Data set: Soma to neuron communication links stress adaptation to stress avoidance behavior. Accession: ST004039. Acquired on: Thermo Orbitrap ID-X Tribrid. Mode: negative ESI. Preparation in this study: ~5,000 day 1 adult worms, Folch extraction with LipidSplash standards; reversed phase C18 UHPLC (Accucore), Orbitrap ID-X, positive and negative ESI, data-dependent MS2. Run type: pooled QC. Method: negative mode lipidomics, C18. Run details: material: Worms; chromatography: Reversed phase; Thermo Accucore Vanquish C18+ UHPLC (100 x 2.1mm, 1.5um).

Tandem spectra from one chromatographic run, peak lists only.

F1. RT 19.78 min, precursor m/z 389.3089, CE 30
strong (>30%): 59.014
weak (<5%): 369.279 240.881 87.009

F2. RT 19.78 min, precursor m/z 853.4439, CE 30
strong (>30%): 674.208 668.169 605.327 563.813 542.014 412.062 400.934 314.235 292.147 284.149 227.862 205.001 158.092 105.137

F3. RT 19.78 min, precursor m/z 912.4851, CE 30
strong (>30%): 121.029
weak (<5%): 122.033

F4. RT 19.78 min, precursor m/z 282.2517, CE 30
strong (>30%): 282.252
medium (5-30%): 274.285 223.879 221.138 83.050

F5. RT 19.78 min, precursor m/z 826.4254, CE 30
strong (>30%): 376.596 289.736 232.469 207.006 166.590 142.127

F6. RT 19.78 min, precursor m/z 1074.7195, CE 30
strong (>30%): 283.264
medium (5-30%): 284.269
weak (<5%): 745.396 530.152 283.230 275.771 173.971

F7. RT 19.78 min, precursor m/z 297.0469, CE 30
strong (>30%): 294.208 121.030 59.014

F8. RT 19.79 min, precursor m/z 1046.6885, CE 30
strong (>30%): 255.233
medium (5-30%): 305.251 256.237
weak (<5%): 302.222 281.249

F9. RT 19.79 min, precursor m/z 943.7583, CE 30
strong (>30%): 195.365 124.158 101.058

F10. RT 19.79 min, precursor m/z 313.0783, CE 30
strong (>30%): 91.022
medium (5-30%): 223.196 205.032 87.009

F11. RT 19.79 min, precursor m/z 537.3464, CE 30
strong (>30%): 477.327 87.009 61.988 59.014

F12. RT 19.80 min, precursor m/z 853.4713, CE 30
strong (>30%): 465.257 199.865 104.793

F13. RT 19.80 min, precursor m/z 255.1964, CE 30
strong (>30%): 255.233
medium (5-30%): 255.199
weak (<5%): 255.161

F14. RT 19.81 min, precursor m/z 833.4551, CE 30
strong (>30%): 224.705 143.757 122.197

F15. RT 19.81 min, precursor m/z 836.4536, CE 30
strong (>30%): 545.771 191.977 120.861

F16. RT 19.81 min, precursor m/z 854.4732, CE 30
strong (>30%): 266.483 225.775 187.278 144.408 122.827

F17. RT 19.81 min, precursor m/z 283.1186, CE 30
strong (>30%): 201.025

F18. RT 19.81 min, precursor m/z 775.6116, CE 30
strong (>30%): 715.590 305.248
medium (5-30%): 716.590 631.725 419.759 405.284 306.251 235.119 152.995 103.036 99.853

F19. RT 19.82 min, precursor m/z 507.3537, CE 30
strong (>30%): 61.988 59.014
medium (5-30%): 453.323 124.874

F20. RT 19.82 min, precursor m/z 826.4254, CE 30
strong (>30%): 578.999 275.686 215.044 144.894 89.152

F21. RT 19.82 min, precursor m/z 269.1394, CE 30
strong (>30%): 143.071

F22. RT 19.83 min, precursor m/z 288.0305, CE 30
strong (>30%): 59.014
medium (5-30%): 227.973 203.973
weak (<5%): 228.981 185.963

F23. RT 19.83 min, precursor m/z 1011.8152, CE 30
strong (>30%): 1011.817 282.252 281.249
medium (5-30%): 747.570 296.268 295.266 284.266 283.263 269.249 267.236
weak (<5%): 292.972

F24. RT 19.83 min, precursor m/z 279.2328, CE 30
strong (>30%): 279.233
medium (5-30%): 175.136

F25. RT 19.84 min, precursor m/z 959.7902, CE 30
strong (>30%): 537.936 491.919 486.742 114.766 101.511

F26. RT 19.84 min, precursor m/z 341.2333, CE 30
strong (>30%): 341.230 112.985 59.014
medium (5-30%): 299.913 270.960 267.083

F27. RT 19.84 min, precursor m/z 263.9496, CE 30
strong (>30%): 217.834 101.496 59.867 58.714 57.131 51.150

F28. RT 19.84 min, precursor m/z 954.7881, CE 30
strong (>30%): 954.781 946.483 680.476 588.987 328.917 310.339 281.250 250.008 241.218 238.956

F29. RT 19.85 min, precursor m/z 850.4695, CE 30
strong (>30%): 461.291 421.847 262.716 182.111 141.017

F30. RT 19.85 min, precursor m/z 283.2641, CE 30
strong (>30%): 283.264
weak (<5%): 283.347 283.199
